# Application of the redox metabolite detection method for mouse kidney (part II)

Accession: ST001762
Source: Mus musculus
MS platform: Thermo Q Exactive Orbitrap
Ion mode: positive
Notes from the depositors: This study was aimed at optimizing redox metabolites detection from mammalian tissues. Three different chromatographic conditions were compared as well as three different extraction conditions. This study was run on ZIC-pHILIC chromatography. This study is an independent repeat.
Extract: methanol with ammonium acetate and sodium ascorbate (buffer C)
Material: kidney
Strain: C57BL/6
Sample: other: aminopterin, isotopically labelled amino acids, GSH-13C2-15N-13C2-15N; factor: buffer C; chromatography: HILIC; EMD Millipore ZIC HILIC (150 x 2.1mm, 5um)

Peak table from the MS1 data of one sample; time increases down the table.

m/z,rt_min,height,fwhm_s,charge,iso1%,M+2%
308.124,6.79,1.0e5,16,-,-,-
319.223,6.79,1.0e5,21,-,-,-
187.071,6.79,6.9e4,30,-,-,-
282.119,6.81,5.2e5,24,-,-,-
282.083,6.81,5.2e5,15,-,-,-
224.103,6.81,2.9e5,21,-,-,-
198.099,6.81,1.5e5,16,-,-,-
166.107,6.81,1.4e5,31,-,-,-
165.091,6.81,7.5e4,30,-,-,-
189.131,6.81,6.6e4,16,-,-,-
322.295,6.81,6.3e4,67,-,-,-
301.176,6.81,5.9e4,10,-,-,-
122.027,6.81,5.3e4,12,-,-,-
204.134,6.84,4.6e5,21,-,-,-
273.051,6.84,4.5e5,15,-,-,-
301.150,6.84,4.4e5,19,-,-,-
175.023,6.84,3.2e5,19,-,-,-
196.044,6.84,1.9e5,31,-,-,-
216.030,6.84,1.9e5,19,-,-,-
209.059,6.84,1.8e5,25,-,-,-
303.082,6.84,1.7e5,18,-,-,-
180.113,6.84,1.4e5,27,-,-,-
220.118,6.84,1.3e5,19,-,-,-
631.123,6.84,1.3e5,10,-,-,-
176.038,6.84,1.0e5,25,-,-,-
289.025,6.84,9.1e4,13,-,-,-
187.058,6.84,6.8e4,18,-,-,-
190.013,6.84,6.6e4,18,-,-,-
325.064,6.84,6.2e4,10,-,-,-
217.082,6.86,1.7e5,21,-,-,-
197.005,6.86,1.7e5,18,-,-,-
358.186,6.86,9.6e4,22,-,-,-
292.175,6.86,7.3e4,25,-,-,-
158.027,6.86,5.9e4,27,-,-,-
611.185,6.86,5.5e4,19,-,-,-
153.041,6.89,5.9e5,19,-,-,-
188.128,6.89,5.8e5,19,-,-,-
217.118,6.89,3.2e5,39,-,-,-
351.008,6.89,1.0e5,12,-,-,-
254.969,6.89,7.0e4,15,-,-,-
200.122,6.89,6.1e4,10,-,-,-
310.140,6.89,5.4e4,10,-,-,-
234.134,6.91,9.1e4,31,-,-,-
253.065,6.91,8.9e4,61,-,-,-
341.155,6.91,7.9e4,21,-,-,-
180.069,6.91,6.3e4,12,-,-,-
352.142,6.91,6.3e4,13,-,-,-
283.087,6.91,5.8e4,13,-,-,-
176.992,6.94,6.9e5,18,-,-,-
172.037,6.94,4.4e5,18,-,-,-
257.074,6.94,2.1e5,21,-,-,-
244.111,6.94,1.8e5,21,-,-,-
274.068,6.94,1.2e5,13,-,-,-
197.053,6.94,7.9e4,15,-,-,-
192.138,6.94,6.8e4,43,-,-,-
217.107,6.94,6.2e4,16,-,-,-
296.067,6.94,5.8e4,13,-,-,-
233.175,6.94,5.3e4,36,-,-,-
200.068,6.96,2.2e5,19,-,-,-
275.087,6.96,1.9e5,42,-,-,-
304.103,6.96,1.6e5,18,-,-,-
412.983,6.96,1.5e5,18,-,-,-
96.068,6.96,1.1e5,24,-,-,-
182.190,6.96,9.1e4,51,-,-,-
352.977,6.96,9.1e4,12,-,-,-
374.959,6.96,8.6e4,10,-,-,-
160.133,6.96,7.9e4,27,-,-,-
199.097,6.96,7.8e4,15,-,-,-
408.273,6.96,6.0e4,36,-,-,-
175.071,6.99,3.0e5,18,-,-,-
250.038,6.99,3.0e5,21,-,-,-
173.056,6.99,2.9e5,31,-,-,-
274.085,6.99,1.9e5,22,-,-,-
170.102,6.99,1.5e5,15,-,-,-
272.089,6.99,1.4e5,15,-,-,-
98.984,6.99,1.0e5,28,-,-,-
228.050,6.99,9.1e4,16,-,-,-
81.045,6.99,8.9e4,19,-,-,-
214.948,6.99,7.3e4,13,-,-,-
123.117,6.99,5.7e4,85,-,-,-
808.580,6.99,5.6e4,46,-,-,-
532.385,6.99,5.6e4,37,-,-,-
198.974,7.01,4.3e5,19,-,-,-
158.045,7.01,1.5e5,18,-,-,-
280.150,7.01,1.1e5,22,-,-,-
170.033,7.01,9.6e4,18,-,-,-
198.124,7.01,8.9e4,19,-,-,-
239.149,7.01,7.4e4,91,-,-,-
244.118,7.01,5.9e4,31,-,-,-
302.160,7.04,1.9e5,21,-,-,-
126.103,7.04,1.1e5,22,-,-,-
109.076,7.04,1.0e5,22,-,-,-
85.028,7.04,9.0e4,22,-,-,-
318.154,7.04,7.4e4,21,-,-,-
336.092,7.04,7.1e4,16,-,-,-
291.118,7.04,7.0e4,18,-,-,-
239.089,7.04,5.6e4,10,-,-,-
244.191,7.04,5.2e4,64,-,-,-
177.087,7.06,7.6e5,18,1,8,-
171.090,7.06,7.0e5,19,-,-,-
